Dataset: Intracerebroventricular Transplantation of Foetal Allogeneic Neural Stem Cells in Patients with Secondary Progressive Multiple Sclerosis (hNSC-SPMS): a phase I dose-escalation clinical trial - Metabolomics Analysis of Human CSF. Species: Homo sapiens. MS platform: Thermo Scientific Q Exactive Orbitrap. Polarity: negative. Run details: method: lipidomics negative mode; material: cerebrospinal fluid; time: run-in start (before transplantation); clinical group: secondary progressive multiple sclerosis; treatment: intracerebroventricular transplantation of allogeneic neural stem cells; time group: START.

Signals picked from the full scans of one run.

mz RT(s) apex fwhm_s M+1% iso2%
159.1015 79 9.2e3 3 - -
210.1127 79 2.1e4 10 - -
176.9799 79 1.1e4 9 - -
203.0289 79 6.0e4 71 - -
197.1290 79 4.3e4 120 - -
185.1176 79 4.0e4 62 - -
272.1504 79 1.7e4 6 - -
235.9789 79 1.3e4 3 - -
341.2072 79 1.2e4 3 - -
140.0705 80 8.2e4 2 - -
447.1342 80 5.9e4 6 - -
255.1349 80 3.5e4 61 - -
265.1557 80 2.3e4 22 - -
595.1214 80 2.2e4 8 - -
280.1667 80 2.0e4 58 - -
299.0510 80 1.8e4 4 - -
249.1238 80 1.7e4 10 - -
191.9830 80 1.6e4 16 - -
159.9746 80 1.6e4 15 - -
360.0166 80 1.4e4 8 - -
259.1202 80 1.3e4 3 - -
523.0799 80 1.3e4 5 - -
185.0824 80 1.3e4 4 - -
131.0350 80 9.5e3 4 - -
279.1719 80 2.8e4 12 - -
284.1618 80 2.5e4 35 - -
238.9898 80 2.2e4 13 - -
447.0819 80 1.6e4 17 - -
178.0611 80 1.4e4 6 - -
226.1194 80 1.4e4 5 - -
218.1288 80 1.3e4 4 - -
197.1172 80 1.3e4 9 - -
397.9448 80 1.0e4 7 - -
223.1328 81 3.6e4 3 - -
185.0925 81 2.2e4 57 - -
267.1355 81 1.8e4 14 - -
281.2491 81 1.8e4 5 - -
301.1671 81 1.7e4 13 - -
160.0970 81 1.4e4 7 - -
146.0812 81 1.1e4 9 - -
478.2524 81 9.4e3 6 - -
164.0899 81 8.8e3 5 - -
138.0661 81 8.3e3 6 - -
377.0581 81 5.3e4 5 - -
193.0977 81 5.0e4 97 - -
153.0659 81 3.5e4 33 - -
158.0812 81 2.5e4 53 - -
301.0056 81 2.4e4 4 - -
202.1077 81 1.7e4 17 - -
179.1180 81 1.5e4 26 - -
276.1714 81 1.4e4 10 - -
200.1280 81 1.2e4 6 - -
130.0649 81 9.2e3 5 - -
218.0060 82 8.7e4 88 - -
320.0330 82 3.6e4 2 - -
201.0613 82 3.4e4 68 - -
255.0548 82 2.8e4 8 - -
233.1291 82 2.3e4 10 - -
166.0611 82 1.5e4 6 - -
226.9868 82 9.2e4 4 - -
181.0975 82 9.2e4 115 - -
140.0705 82 8.3e4 3 - -
169.0974 82 6.5e4 43 - -
171.1382 82 5.6e4 60 - -
497.1672 82 2.6e4 17 - -
270.1463 82 2.5e4 54 - -
297.2437 82 2.4e4 59 - -
225.1597 82 2.2e4 6 - -
227.1398 82 2.2e4 59 - -
228.1237 82 2.2e4 37 - -
209.0932 82 2.1e4 9 - -
167.0897 82 1.9e4 26 - -
227.9861 82 1.7e4 2 - -
244.9978 82 1.5e4 5 - -
182.1177 82 1.4e4 35 - -
154.1056 82 1.0e4 3 - -
148.0867 82 8.5e3 5 - -
333.0497 83 2.4e4 4 - -
146.9648 83 6.7e4 22 - -
168.0018 83 1.7e4 21 - -
746.1377 83 1.4e4 3 - -
595.1003 83 1.3e4 5 - -
200.1731 83 1.2e4 3 - -
160.0508 83 1.1e4 3 - -
154.9462 83 1.1e4 2 - -
155.0703 83 7.6e3 2 - -
446.0851 83 2.7e4 4 - -
242.2208 83 2.3e4 13 - -
245.1508 83 1.9e4 3 - -
508.1214 83 1.7e4 15 - -
283.0491 83 1.6e4 4 - -
231.1339 83 1.5e4 4 - -
191.1076 83 1.0e4 5 - -
172.9931 83 6.7e3 2 - -
216.1234 84 2.2e4 15 - -
288.1815 84 1.4e4 2 - -
173.0921 84 1.0e4 4 - -
129.0909 84 9.8e3 4 - -
153.1022 84 8.3e4 5 - -
223.1182 84 4.7e4 4 - -
